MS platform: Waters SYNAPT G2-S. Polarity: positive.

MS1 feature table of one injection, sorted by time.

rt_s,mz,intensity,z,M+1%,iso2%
992,144.100,3.0e2,-,-,-
992,345.081,2.8e2,-,-,-
993,764.203,5.8e2,-,-,-
993,615.171,4.3e2,-,-,-
993,790.578,2.8e2,-,-,-
994,542.558,5.7e2,1,52,-
994,430.434,3.4e2,-,-,-
994,403.143,3.0e2,-,-,-
995,306.302,5.1e2,-,-,-
995,544.165,4.6e2,-,-,-
995,504.103,4.6e2,-,-,-
995,764.211,4.3e2,-,-,-
995,391.203,3.8e2,-,-,-
995,682.579,3.5e2,-,-,-
995,667.572,3.0e2,-,-,-
995,286.070,2.9e2,-,-,-
995,242.278,2.8e2,-,-,-
995,191.069,2.8e2,-,-,-
996,395.115,4.4e2,-,-,-
996,214.250,4.1e2,-,-,-
996,639.267,4.0e2,-,-,-
996,615.443,3.7e2,-,-,-
996,600.460,3.2e2,-,-,-
996,348.082,3.2e2,-,-,-
996,521.129,2.8e2,-,-,-
997,570.448,4.7e2,-,-,-
997,710.195,4.3e2,-,-,-
997,162.089,3.9e2,-,-,-
998,403.089,4.7e2,-,-,-
998,540.154,3.7e2,-,-,-
998,253.044,3.4e2,-,-,-
998,822.742,3.3e2,-,-,-
998,374.372,3.2e2,-,-,-
998,347.129,3.1e2,-,-,-
999,817.653,4.0e2,-,-,-
999,361.080,3.0e2,-,-,-
1000,815.642,3.2e2,-,-,-
1000,190.142,3.1e2,-,-,-
1002,333.052,5.7e2,-,-,-
1002,308.182,4.4e2,-,-,-
1002,324.141,4.1e2,-,-,-
1002,523.592,4.1e2,-,-,-
1002,387.131,3.8e2,-,-,-
1002,453.199,2.7e2,-,-,-
1003,139.121,4.0e2,-,-,-
1003,345.151,2.9e2,-,-,-
1004,280.113,5.9e2,-,-,-
1004,361.068,5.2e2,-,-,-
1004,343.010,5.1e2,-,-,-
1004,372.087,4.9e2,-,-,-
1004,593.431,3.9e2,-,-,-
1004,291.989,3.8e2,-,-,-
1004,297.141,3.5e2,-,-,-
1004,348.085,3.2e2,-,-,-
1004,687.554,3.1e2,-,-,-
1004,645.455,3.0e2,-,-,-
1005,373.067,5.7e2,-,-,-
1005,429.234,4.2e2,-,-,-
1005,294.169,4.1e2,-,-,-
1005,652.559,3.1e2,-,-,-
1005,206.078,2.9e2,-,-,-
1006,238.045,3.9e2,-,-,-
1006,381.243,3.2e2,-,-,-
1007,277.112,3.7e2,-,-,-
1007,210.049,3.6e2,-,-,-
1007,345.093,3.0e2,-,-,-
1007,303.083,2.8e2,-,-,-
1007,332.110,2.8e2,-,-,-
1008,474.131,4.5e2,-,-,-
1008,243.131,3.9e2,-,-,-
1008,517.162,3.8e2,-,-,-
1008,424.160,3.8e2,-,-,-
1008,300.212,3.8e2,-,-,-
1008,371.098,3.5e2,-,-,-
1008,333.018,3.1e2,-,-,-
1008,703.497,2.9e2,-,-,-
1008,374.336,2.8e2,-,-,-
1009,313.155,5.2e2,-,-,-
1009,838.226,4.1e2,-,-,-
1009,416.109,4.1e2,-,-,-
1009,788.886,3.8e2,-,-,-
1009,402.215,3.6e2,-,-,-
1009,667.577,3.4e2,-,-,-
1009,332.182,2.7e2,-,-,-
1010,332.303,5.5e2,-,-,-
1010,632.103,5.5e2,-,-,-
1010,232.094,5.3e2,-,-,-
1010,231.249,4.3e2,-,-,-
1010,260.090,4.3e2,-,-,-
1010,843.672,3.9e2,-,-,-
1010,316.081,3.8e2,-,-,-
1010,352.209,3.5e2,-,-,-
1010,343.069,3.4e2,-,-,-
1010,125.069,3.3e2,-,-,-
1011,283.045,5.8e2,-,-,-
1011,327.377,4.8e2,-,-,-
1011,158.094,4.3e2,-,-,-
1011,324.179,4.2e2,-,-,-
1011,528.499,3.9e2,-,-,-
1011,209.163,3.7e2,-,-,-
1011,296.128,3.5e2,-,-,-
1011,311.166,3.2e2,-,-,-
1011,406.132,3.2e2,-,-,-
1011,601.427,2.9e2,-,-,-
1012,354.279,4.5e2,-,-,-
1012,311.095,3.9e2,-,-,-
1012,364.138,3.3e2,-,-,-
1012,294.141,3.2e2,-,-,-
1012,275.046,2.9e2,-,-,-
1013,324.144,5.0e2,-,-,-
1013,408.357,5.0e2,-,-,-
1013,430.154,4.6e2,-,-,-
1013,279.073,3.3e2,-,-,-
1013,148.085,3.0e2,-,-,-
1013,272.091,3.0e2,-,-,-
1014,310.197,4.9e2,-,-,-
1014,378.091,3.5e2,-,-,-
1014,644.485,2.8e2,-,-,-
1015,348.082,5.7e2,-,-,-
1015,352.211,4.0e2,-,-,-
1015,163.040,3.4e2,-,-,-
1015,407.332,3.1e2,-,-,-
1015,845.688,3.0e2,-,-,-
1016,418.237,5.7e2,-,-,-
1016,308.094,5.6e2,-,-,-
1016,783.138,4.6e2,-,-,-
1016,637.298,4.2e2,-,-,-
1016,405.096,4.0e2,-,-,-
1016,523.594,3.7e2,-,-,-
1016,240.060,3.5e2,-,-,-
1016,162.088,3.3e2,-,-,-
1016,349.326,2.9e2,-,-,-
1018,440.169,4.6e2,-,-,-
1018,222.072,4.2e2,-,-,-
1018,659.974,3.7e2,-,-,-
1019,615.173,4.3e2,-,-,-
1019,371.061,3.8e2,-,-,-
1020,571.591,5.1e2,-,-,-
1020,387.090,4.9e2,-,-,-
1020,278.093,4.5e2,-,-,-
1020,277.114,4.4e2,-,-,-
1020,265.016,3.5e2,-,-,-
1020,227.109,3.4e2,-,-,-
1020,453.202,3.0e2,-,-,-
1020,615.444,2.9e2,-,-,-
1021,782.139,5.4e2,-,-,-
1021,357.007,4.7e2,-,-,-
1021,373.065,4.7e2,-,-,-
1021,152.105,4.2e2,-,-,-
1021,209.164,4.0e2,-,-,-
1021,252.120,3.7e2,-,-,-
1021,307.056,3.7e2,-,-,-
1021,133.084,3.2e2,-,-,-
1022,349.132,3.5e2,-,-,-
1022,302.041,3.3e2,-,-,-
1022,210.182,3.2e2,-,-,-
1022,474.128,3.1e2,-,-,-
1023,615.169,4.6e2,-,-,-
1023,623.294,3.6e2,-,-,-
1023,124.963,3.4e2,-,-,-
1023,400.077,3.1e2,-,-,-
1023,719.519,2.9e2,-,-,-
1024,512.407,4.0e2,-,-,-
1024,530.514,3.2e2,-,-,-
1025,667.579,4.9e2,-,-,-
1025,306.302,4.4e2,-,-,-
1025,540.154,4.2e2,-,-,-
1025,225.119,3.0e2,-,-,-
1025,265.021,2.7e2,-,-,-
1026,230.137,5.3e2,-,-,-
1026,792.659,4.4e2,-,-,-
1026,324.982,4.3e2,-,-,-
1026,354.279,3.4e2,-,-,-
1027,332.181,3.8e2,-,-,-
1027,556.434,3.8e2,-,-,-
1027,360.382,2.8e2,-,-,-
1028,368.419,4.5e2,-,-,-
1028,708.125,4.5e2,-,-,-
1028,269.016,4.1e2,-,-,-
1028,308.020,4.0e2,-,-,-
1028,414.163,3.0e2,-,-,-
1028,343.068,2.8e2,-,-,-
1029,351.149,4.9e2,-,-,-
1029,687.552,3.8e2,-,-,-
1029,659.473,3.8e2,-,-,-
1029,681.483,3.2e2,-,-,-
1030,253.224,4.1e2,-,-,-
1030,265.017,3.2e2,-,-,-
1030,305.060,3.2e2,-,-,-
1031,421.142,3.9e2,-,-,-
1031,268.259,3.3e2,-,-,-
1031,725.217,3.1e2,-,-,-
1031,333.006,2.9e2,-,-,-
1031,148.996,2.7e2,-,-,-
1032,474.130,5.2e2,-,-,-
1032,460.474,5.0e2,-,-,-
1032,783.132,4.4e2,-,-,-
1032,361.085,4.0e2,-,-,-
1032,413.260,3.3e2,-,-,-
1032,349.122,3.1e2,-,-,-
